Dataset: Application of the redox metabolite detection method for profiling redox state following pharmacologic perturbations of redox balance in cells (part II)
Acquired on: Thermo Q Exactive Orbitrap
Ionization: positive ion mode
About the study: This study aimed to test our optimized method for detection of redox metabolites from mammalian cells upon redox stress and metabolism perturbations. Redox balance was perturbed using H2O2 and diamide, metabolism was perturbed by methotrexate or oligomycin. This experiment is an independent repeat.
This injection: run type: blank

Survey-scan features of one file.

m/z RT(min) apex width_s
304.175 4.18 5.9e4 48
106.086 4.18 5.8e4 11
116.071 4.18 5.7e4 74
280.175 4.21 5.9e4 87
428.373 4.21 5.7e4 48
400.306 4.32 7.5e4 118
198.149 4.36 6.2e4 24
424.363 4.36 5.9e4 85
272.258 4.39 6.8e4 83
327.078 4.39 6.5e4 24
202.144 4.47 5.9e4 37
402.094 4.50 6.2e4 15
241.216 4.50 6.1e4 35
234.134 4.54 7.0e4 111
168.978 4.54 6.6e4 90
159.157 4.54 6.4e4 37
199.133 4.61 6.1e4 55
164.136 4.61 5.7e4 35
229.143 4.61 5.6e4 79
91.054 4.65 6.6e4 352
381.297 4.65 5.8e4 98
117.102 4.65 5.6e4 20
446.348 4.68 6.2e4 17
170.129 4.72 5.6e4 11
183.138 4.76 7.0e4 214
157.086 4.76 6.3e4 39
327.078 4.76 5.6e4 24
425.287 4.79 8.1e4 325
113.060 4.79 6.7e4 290
306.300 4.79 6.6e4 111
760.219 4.79 6.1e4 183
248.113 4.79 5.5e4 17
171.149 4.83 2.1e6 107
180.102 4.83 5.9e4 55
157.097 4.83 5.6e4 37
238.165 4.83 5.6e4 15
212.084 4.87 7.7e4 33
226.159 4.87 6.0e4 74
446.846 4.87 6.0e4 22
267.171 4.87 5.9e4 26
158.081 4.87 5.7e4 24
663.453 4.87 5.7e4 68
336.326 4.90 9.9e4 290
178.131 4.94 6.0e4 17
200.165 4.94 5.7e4 37
202.144 5.01 6.3e4 17
209.102 5.01 5.9e4 20
352.321 5.05 6.4e4 94
209.190 5.05 6.0e4 155
227.183 5.05 6.0e4 15
415.043 5.09 9.7e4 240
324.217 5.09 7.1e4 81
115.075 5.09 6.1e4 59
464.374 5.09 5.8e4 11
339.345 5.12 3.4e5 457
405.200 5.12 1.1e5 376
212.106 5.12 1.1e5 15
123.080 5.12 6.6e4 37
403.305 5.12 6.5e4 151
131.086 5.12 5.8e4 59
87.044 5.12 5.8e4 79
400.244 5.16 1.8e5 373
477.152 5.16 7.8e4 223
193.134 5.16 6.8e4 173
174.113 5.16 5.6e4 9
230.175 5.19 7.0e4 304
259.190 5.19 6.1e4 70
186.113 5.19 5.9e4 26
415.211 5.23 1.1e5 362
256.263 5.23 6.1e4 109
241.216 5.27 5.8e4 118
206.089 5.30 6.1e4 76
272.258 5.38 6.0e4 44
416.373 5.38 5.6e4 9
327.078 5.38 5.5e4 28
200.165 5.41 6.8e4 35
186.113 5.41 5.6e4 22
212.106 5.45 1.1e5 20
365.207 5.49 8.2e4 284
157.086 5.49 6.6e4 81
142.939 5.49 5.5e4 9
296.051 5.52 1.6e5 417
220.133 5.52 5.7e4 94
186.149 5.56 6.3e4 39
125.096 5.59 7.2e4 96
180.159 5.59 5.8e4 33
225.185 5.63 5.6e4 33
171.149 5.74 2.1e6 140
212.106 5.74 1.2e5 15
278.203 5.74 6.8e4 74
288.225 5.74 5.6e4 13
229.235 5.78 6.2e4 83
221.074 5.78 5.6e4 68
280.105 5.81 7.3e4 327
316.188 6.00 3.1e5 916
212.085 6.00 1.1e5 61
106.086 6.00 6.6e4 94
155.118 6.00 6.0e4 44
157.097 6.00 5.8e4 42
324.217 6.00 5.6e4 37
130.159 6.03 2.8e6 393
212.105 6.03 1.4e5 26
310.310 6.03 1.1e5 373
332.162 6.03 9.9e4 199
169.134 6.03 9.7e4 290
112.087 6.03 8.2e4 155
451.303 6.03 7.6e4 299
397.270 6.03 7.4e4 227
211.097 6.03 7.0e4 164
238.180 6.03 6.9e4 164
381.297 6.03 6.9e4 109
209.069 6.03 6.8e4 33
129.066 6.03 6.4e4 22
471.105 6.03 6.0e4 44
353.266 6.03 5.5e4 37
237.170 6.03 5.5e4 66
256.059 6.07 7.7e4 404
221.074 6.10 5.7e4 153
180.159 6.14 6.3e4 13
191.111 6.14 6.2e4 31
157.122 6.21 5.6e4 57
97.991 6.25 7.6e4 66
402.016 6.25 7.3e4 245
267.172 6.25 5.6e4 55
128.954 6.29 2.2e6 149
158.081 6.29 7.5e4 138
335.157 6.29 7.3e4 227
193.122 6.29 6.3e4 50
304.175 6.29 6.2e4 79
272.258 6.29 5.5e4 42
200.201 6.36 5.8e4 24
200.165 6.40 6.2e4 26
352.321 6.40 5.7e4 13
212.106 6.43 1.3e5 15
255.232 6.43 5.9e4 57
353.266 6.47 7.9e4 13
252.025 6.47 7.2e4 218
317.191 6.47 6.9e4 332
277.180 6.47 6.9e4 92
170.129 6.47 6.3e4 24
324.217 6.47 6.3e4 9
624.235 6.47 6.2e4 42
121.101 6.47 5.7e4 46
160.097 6.51 6.6e4 291
234.134 6.51 6.2e4 183
203.184 6.54 9.0e4 376
98.984 6.58 1.6e5 79
212.033 6.65 1.4e5 463
170.129 6.69 5.7e4 31
149.023 6.72 1.9e6 103
154.086 6.72 7.9e4 371
220.133 6.72 7.1e4 94
297.242 6.72 5.9e4 103
301.141 6.72 5.7e4 33
212.106 6.76 1.8e5 44
234.185 6.76 1.2e5 1045
178.123 6.76 8.7e4 297
198.124 6.76 6.4e4 138
226.159 6.76 5.6e4 39
128.954 6.83 2.3e6 35
362.023 6.83 1.2e5 426
280.105 6.83 6.6e4 273
229.235 6.83 5.6e4 42
180.159 6.83 5.6e4 33
171.102 6.87 8.5e4 87
197.117 7.05 5.8e4 50
180.102 7.12 5.7e4 90
244.118 7.23 6.8e4 140
415.211 7.31 6.5e4 109
759.222 7.31 6.3e4 74
232.169 7.31 6.1e4 223
211.097 7.31 5.6e4 22
190.107 7.34 6.6e5 201
212.085 7.34 1.4e5 90
166.975 7.34 1.0e5 424
187.058 7.34 6.6e4 76
540.211 7.34 6.1e4 83
149.023 7.38 2.0e6 28
194.085 7.38 5.7e5 266
212.106 7.38 1.8e5 31
278.269 7.38 6.2e4 31
225.196 7.38 5.8e4 135
187.097 7.38 5.7e4 24
200.165 7.42 6.2e4 61
206.089 7.42 5.5e4 135
98.984 7.49 1.7e5 46
353.266 7.52 5.6e4 33
446.846 7.60 1.0e5 301
131.086 7.71 5.6e4 68
251.054 7.74 9.1e4 203
166.107 7.78 7.3e4 271
155.118 7.82 6.3e4 131
212.095 7.85 2.4e7 218
252.049 7.85 1.0e5 199
170.129 7.85 6.1e4 63
200.201 7.85 5.9e4 105
381.297 7.85 5.9e4 44
250.051 7.89 1.1e6 297
212.085 7.89 1.7e5 63
212.087 7.89 1.5e5 52
212.081 7.89 8.0e4 17
106.086 7.89 7.9e4 94
216.066 7.89 7.8e4 212
238.180 7.89 6.5e4 170
146.165 7.89 5.9e4 52
556.234 7.89 5.8e4 50
208.939 7.96 5.6e4 33
157.097 8.07 5.6e4 41
171.101 8.11 8.6e4 13
100.039 8.11 5.8e4 138
149.023 8.14 2.0e6 46
213.094 8.14 1.1e5 188
212.106 8.25 1.1e5 13
171.102 8.29 8.6e4 26
256.263 8.33 6.1e4 273
230.175 8.47 5.7e4 41
212.085 8.54 1.5e5 72
315.158 8.54 7.7e4 48
235.080 8.58 3.9e5 308
374.063 8.58 6.6e4 57
283.039 8.62 8.6e4 70
372.066 8.62 6.5e4 83
284.197 8.62 6.2e4 155
212.087 8.65 1.1e5 59
252.144 8.69 6.2e4 50
234.077 8.80 5.2e6 420
149.023 8.80 2.3e6 22
445.165 8.80 3.0e5 144
236.073 8.80 2.4e5 341
212.106 8.80 1.5e5 44
556.235 8.80 8.4e4 31
424.864 8.80 6.8e4 266
296.918 8.83 8.5e4 286
171.102 8.83 6.7e4 39
164.067 8.83 5.7e4 22
226.159 8.87 6.2e4 37
759.221 8.87 5.9e4 92
191.128 8.91 6.2e4 83
576.411 8.91 6.0e4 79
338.944 8.94 6.8e4 188
258.110 9.05 6.3e4 13
149.023 9.09 2.4e6 31
556.904 9.09 6.2e4 9
272.972 9.16 9.3e4 295
139.018 9.16 6.1e4 13
760.218 9.23 5.9e4 17
380.874 9.27 1.4e5 400
232.980 9.27 1.2e5 295
128.954 9.31 2.7e6 194
274.910 9.31 4.8e5 450
212.105 9.38 1.1e5 11
106.086 9.45 5.5e4 44
202.069 9.56 7.7e4 190
149.023 9.64 2.3e6 15
212.106 9.64 1.0e5 20
189.016 9.67 1.1e5 107
556.235 9.67 7.5e4 22
210.998 9.71 1.6e5 323
149.023 9.82 2.4e6 7
167.034 9.82 2.3e5 107
425.287 9.82 7.3e4 175
376.849 9.82 5.8e4 238
308.091 9.85 6.2e4 21
171.101 9.89 5.9e4 26
268.893 9.93 2.3e5 223
318.900 9.93 1.1e5 511
227.175 9.93 6.3e4 39
742.978 9.96 6.5e4 17
186.944 10.07 2.4e5 245
752.313 10.14 6.1e4 9
340.882 10.18 2.5e5 435
162.929 10.18 1.6e5 284
212.105 10.22 8.6e4 28
682.289 10.22 6.0e4 11
203.223 10.33 1.0e5 234
212.085 10.33 9.7e4 68
556.570 10.33 8.0e4 26
146.165 10.33 7.7e4 214
213.094 10.33 6.0e4 39
171.101 10.33 6.0e4 9
139.018 10.36 6.7e4 11
168.946 10.40 3.4e5 553
226.936 10.40 1.7e5 210
398.873 10.40 7.0e4 166
649.607 10.44 1.5e5 79
556.236 10.44 7.3e4 33
292.908 10.47 1.4e5 223
484.873 10.47 7.0e4 17
742.312 10.47 6.6e4 28
582.273 10.47 6.5e4 127
139.018 10.47 6.2e4 9
649.940 10.55 1.3e5 63
120.972 10.58 7.8e4 227
128.954 10.62 2.6e6 31
234.918 10.62 7.8e5 507
171.102 10.62 6.7e4 24
414.850 10.62 6.6e4 179
82.014 10.65 8.6e4 308
650.275 10.65 7.7e4 83
308.886 10.69 1.4e5 208
372.066 10.69 6.4e4 68
682.290 10.69 5.8e4 11
836.348 10.69 5.6e4 15
649.273 10.73 1.4e5 81
139.018 10.73 6.0e4 9
402.882 10.87 7.5e4 385
136.950 10.87 7.0e4 260
310.310 10.87 5.9e4 155
374.857 10.91 1.1e5 197
202.922 10.95 2.8e5 247
621.263 10.95 6.5e4 22
204.913 10.98 1.7e5 295
464.844 10.98 6.4e4 94
743.313 11.02 8.7e4 72
212.084 11.02 7.5e4 320
164.067 11.02 7.3e4 269
659.276 11.02 7.2e4 31
171.101 11.02 5.9e4 33
247.165 11.06 7.7e4 341
186.185 11.06 6.7e4 151
112.967 11.06 6.3e4 293
659.944 11.06 5.8e4 44
835.684 11.06 5.6e4 17
128.954 11.13 2.5e6 22
358.880 11.20 9.9e4 181
149.023 11.27 1.4e6 232
270.885 11.27 1.1e5 295
310.877 11.27 1.0e5 288
212.106 11.27 6.7e4 15
742.312 11.31 1.1e5 90
649.608 11.31 8.7e4 24
659.276 11.35 7.4e4 26
613.158 11.35 6.0e4 13
733.312 11.38 5.7e4 9
463.147 11.42 5.5e4 9
756.318 11.49 6.0e4 26
759.221 11.49 5.6e4 87
742.979 11.53 1.2e5 74
360.323 11.53 9.5e4 571
212.106 11.53 8.0e4 20
213.094 11.53 5.8e4 140
144.138 11.53 5.8e4 105
171.101 11.53 5.7e4 9
238.180 11.53 5.6e4 98
592.586 11.57 7.1e4 50
272.258 11.60 6.3e4 96
171.101 11.64 7.1e4 11
374.063 11.64 6.7e4 31
714.302 11.64 5.8e4 24
612.590 11.64 5.7e4 11
659.944 11.68 6.6e4 13
592.921 11.68 6.3e4 26
218.949 11.75 5.5e4 20
372.066 11.89 8.0e4 37
139.018 11.89 7.3e4 26
212.106 11.93 7.5e4 24
752.314 11.93 7.2e4 48
705.296 11.93 6.2e4 15
278.202 11.93 5.6e4 70
836.350 12.04 8.9e4 39
326.851 12.08 5.7e4 63
835.349 12.11 9.4e4 24
328.843 12.11 5.8e4 50
164.921 12.30 3.2e5 245
142.939 12.30 1.7e5 103
284.879 12.30 1.2e5 55
262.897 12.30 7.8e4 42
212.105 12.33 7.5e4 15
306.861 12.41 6.8e4 57
767.070 12.41 6.5e4 9
223.954 12.41 5.6e4 83
724.300 12.44 6.2e4 31
759.221 12.44 5.5e4 85
332.868 12.48 7.3e4 144
212.105 12.51 6.1e4 31
284.197 12.55 5.6e4 219
186.912 12.77 4.7e5 158
226.904 12.77 3.4e5 162
266.897 12.77 1.8e5 151
798.333 12.77 6.8e4 9
154.086 12.77 5.5e4 48
260.880 12.84 9.5e4 142
222.921 12.84 9.1e4 138
328.852 12.84 7.9e4 131
212.105 12.84 6.6e4 31
318.900 12.84 5.9e4 53
836.598 12.88 5.6e4 13
238.898 12.92 8.0e4 144
766.321 12.95 5.6e4 31
766.571 12.99 7.7e4 48
164.930 13.03 8.0e5 169
198.906 13.03 7.6e4 101
142.948 13.06 7.5e5 177
284.888 13.06 2.0e5 136
244.902 13.06 7.0e4 136
767.073 13.10 5.9e4 11
212.105 13.13 6.2e4 22
262.907 13.17 2.7e5 136
204.922 13.17 7.7e4 131
217.950 13.17 6.1e4 96
